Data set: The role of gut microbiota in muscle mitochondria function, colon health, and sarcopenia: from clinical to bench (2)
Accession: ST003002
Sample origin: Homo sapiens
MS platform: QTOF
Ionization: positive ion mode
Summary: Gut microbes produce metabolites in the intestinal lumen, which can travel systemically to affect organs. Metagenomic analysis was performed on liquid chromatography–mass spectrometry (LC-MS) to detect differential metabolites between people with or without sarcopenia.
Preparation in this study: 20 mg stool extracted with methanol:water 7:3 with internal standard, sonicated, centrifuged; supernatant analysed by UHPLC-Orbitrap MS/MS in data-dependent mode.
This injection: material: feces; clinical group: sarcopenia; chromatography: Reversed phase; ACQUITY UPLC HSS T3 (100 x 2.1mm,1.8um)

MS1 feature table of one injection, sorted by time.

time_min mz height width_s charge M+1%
9.71 485.3 2.9e2 15 - -
9.72 532.3 5.0e2 4 - -
9.72 517.3 4.4e2 5 - -
9.73 697.5 9.4e2 5 - -
9.73 521.2 7.7e2 4 1 47
9.73 560.4 6.1e2 4 - -
9.73 457.3 3.8e2 2 - -
9.73 159.0 3.5e2 7 - -
9.74 537.2 4.4e2 3 - -
9.74 538.4 3.9e2 2 - -
9.74 857.5 1.2e3 2 1 79
9.74 587.4 6.8e2 2 - -
9.74 587.9 6.3e2 2 - -
9.74 456.3 4.9e2 2 - -
9.74 524.4 4.8e2 3 - -
9.75 562.4 1.3e3 3 1 30
9.75 546.4 9.8e2 4 1 39
9.75 341.3 6.7e2 3 - -
9.75 364.3 5.8e2 3 - -
9.76 324.3 5.6e2 3 - -
9.76 531.3 5.4e2 2 - -
9.76 698.5 3.9e2 4 - -
9.76 366.3 3.5e2 2 - -
9.77 613.3 3.6e2 2 - -
9.79 595.3 3.4e2 9 - -
9.79 428.4 9.1e2 10 - -
9.80 467.2 5.4e2 3 - -
9.80 517.3 4.2e2 12 - -
9.80 445.3 3.8e2 2 - -
9.81 445.4 4.2e2 3 - -
9.81 229.1 2.8e2 3 - -
9.82 411.4 7.8e2 4 - -
9.82 105.0 4.9e2 7 - -
9.82 228.1 4.2e2 8 - -
9.82 461.4 4.0e2 7 - -
9.83 427.3 3.5e2 5 - -
9.84 149.1 3.7e2 2 - -
9.84 265.3 5.2e2 2 - -
9.84 645.5 4.8e2 3 - -
9.84 372.3 4.7e2 3 - -
9.84 459.3 4.2e2 16 - -
9.84 485.3 4.0e2 6 - -
9.84 323.3 3.8e2 2 - -
9.85 596.4 2.5e2 3 - -
9.87 526.4 3.6e2 25 - -
9.87 482.4 3.4e2 11 - -
9.87 305.2 2.8e2 6 - -
9.88 427.4 8.7e2 6 - -
9.88 429.4 7.6e2 7 - -
9.88 229.1 2.7e2 2 - -
9.89 485.3 3.2e2 9 - -
9.91 417.3 1.1e3 5 1 29
9.92 436.3 7.7e2 3 - -
9.92 470.3 5.2e2 2 - -
9.92 613.3 3.7e2 4 - -
9.92 357.3 3.5e2 3 - -
9.93 413.2 1.0e3 2 - -
9.93 541.3 5.4e2 2 - -
9.93 324.3 4.4e2 2 - -
9.93 499.3 3.8e2 2 - -
9.93 375.3 3.4e2 3 - -
9.93 537.2 3.4e2 2 - -
9.94 469.3 5.5e2 3 - -
9.94 159.0 3.3e2 13 - -
9.95 591.3 6.4e2 2 - -
9.95 180.1 4.5e2 5 - -
9.98 524.4 3.3e2 4 - -
9.98 570.5 3.1e2 16 - -
9.98 596.4 2.7e2 3 - -
9.99 427.2 8.4e2 3 - -
9.99 688.5 6.0e2 7 - -
9.99 333.2 3.0e2 2 - -
9.99 305.2 5.1e2 32 - -
10.01 445.4 8.0e2 8 - -
10.02 105.0 6.8e2 7 - -
10.02 529.9 5.2e2 48 - -
10.03 605.4 3.3e2 5 - -
10.03 207.2 2.7e2 8 - -
10.04 644.5 8.0e2 8 1 41
10.04 295.3 6.1e2 4 - -
10.05 419.3 4.9e2 2 - -
10.06 600.5 1.3e3 7 1 33
10.06 441.3 4.9e2 4 - -
10.08 561.4 6.0e2 7 - -
10.08 363.3 4.1e2 3 - -
10.09 641.5 8.6e2 3 1 41
10.09 316.3 4.9e2 4 - -
10.09 337.2 2.9e2 2 - -
10.11 517.4 7.1e2 7 - -
10.12 485.3 5.6e2 11 - -
10.12 355.3 3.6e2 2 - -
10.14 590.3 9.9e2 5 1 36
10.16 473.3 1.2e3 6 1 23
10.16 81.0 4.4e2 35 - -
10.16 333.2 3.6e2 3 - -
10.17 385.3 8.0e2 8 - -
10.19 408.4 4.0e2 2 - -
10.19 283.3 5.5e2 14 - -
10.19 363.3 3.2e2 6 - -
10.20 380.3 9.9e2 7 - -
10.20 336.3 3.4e2 6 - -
10.21 341.3 4.3e2 5 - -
10.21 151.1 3.2e2 6 - -
10.23 443.4 1.1e3 6 - -
10.23 89.1 4.5e2 17 - -
10.23 195.1 3.1e2 7 - -
10.23 461.4 1.1e3 6 1 32
10.23 181.1 3.5e2 5 - -
10.23 617.4 2.7e2 2 - -
10.25 574.3 9.1e2 4 1 32
10.25 373.3 9.0e2 3 - -
10.25 449.3 6.0e2 3 - -
10.25 444.3 3.9e2 4 - -
10.25 159.0 3.6e2 8 - -
10.25 579.3 3.4e2 2 - -
10.25 401.3 2.9e2 3 - -
10.27 501.4 5.6e2 3 - -
10.28 445.4 8.0e2 15 - -
10.33 108.0 6.6e2 41 - -
10.33 469.3 4.6e2 5 - -
10.34 336.3 5.1e2 4 - -
10.34 419.3 2.8e2 3 - -
10.34 376.3 2.7e2 3 - -
10.35 436.3 1.2e3 4 1 28
10.35 295.2 2.9e2 4 - -
10.39 279.2 3.4e2 4 - -
10.41 538.4 8.7e2 8 1 40
10.42 560.4 3.1e2 4 - -
10.43 435.3 3.7e2 4 - -
10.44 229.1 3.9e2 36 - -
10.45 617.4 6.8e2 4 - -
10.45 163.1 5.4e2 31 - -
10.46 181.1 4.1e2 15 - -
10.46 620.4 3.2e2 2 - -
10.47 223.2 4.9e2 4 - -
10.48 501.4 8.2e2 9 - -
10.48 615.4 2.5e2 5 - -
10.49 207.2 3.5e2 18 - -
10.51 80.9 2.6e2 5 - -
10.53 746.6 5.0e2 7 - -
10.53 159.0 3.7e2 44 - -
10.53 485.3 3.7e2 3 - -
10.54 357.3 3.9e2 3 - -
10.55 381.3 3.4e2 5 - -
10.56 427.3 4.6e2 38 - -
10.56 336.3 4.6e2 6 - -
10.56 455.3 3.2e2 3 - -
10.58 403.2 4.6e2 2 - -
10.58 279.2 2.9e2 9 - -
10.58 702.5 9.0e2 9 1 41
10.59 367.3 5.7e2 2 - -
10.61 374.3 6.3e2 4 - -
10.61 418.3 5.5e2 2 - -
10.61 663.5 4.3e2 11 - -
10.62 352.3 9.1e2 4 - -
10.62 659.5 5.7e2 9 - -
10.63 607.3 9.6e2 8 1 39
10.63 427.4 8.5e2 12 1 33
10.64 615.5 9.5e2 8 - -
10.64 181.1 3.2e2 2 - -
10.65 326.3 1.1e3 3 - -
10.66 446.4 5.3e2 7 - -
10.67 615.5 7.8e2 3 - -
10.68 575.4 9.6e2 9 1 34
10.68 602.4 2.8e2 2 - -
10.70 327.2 3.0e2 5 - -
10.70 628.2 2.8e2 3 - -
10.71 531.4 1.3e3 8 1 30
10.71 561.4 3.4e2 8 - -
10.73 89.1 4.3e2 18 - -
10.73 283.2 4.0e2 8 - -
10.74 584.4 9.4e2 16 1 42
10.75 660.3 5.7e2 14 - -
10.75 461.4 3.5e2 6 - -
10.76 560.4 9.7e2 13 - -
10.76 377.3 5.8e2 9 - -
10.76 151.1 4.6e2 9 - -
10.77 239.1 5.1e2 11 - -
10.77 163.1 2.7e2 11 - -
10.78 616.4 9.4e2 6 - -
10.78 355.3 7.1e2 9 - -
10.79 350.3 7.7e2 8 - -
10.79 195.1 6.0e2 10 - -
10.79 333.3 2.4e2 2 - -
10.82 294.3 2.4e2 3 - -
10.84 459.3 4.9e2 24 - -
10.86 615.5 3.2e2 5 - -
10.87 362.3 4.8e2 8 - -
10.88 615.4 7.0e2 5 - -
10.88 583.4 2.6e2 2 - -
10.89 181.1 9.6e2 4 - -
10.93 548.3 9.6e2 3 - -
10.94 108.0 3.0e2 8 - -
10.97 279.2 3.3e2 5 - -
10.97 654.3 1.2e3 3 1 46
10.97 637.3 7.3e2 2 - -
10.98 659.3 5.3e2 2 - -
11.03 435.3 1.1e3 4 - -
11.03 716.5 4.1e2 9 - -
11.03 617.4 3.6e2 5 - -
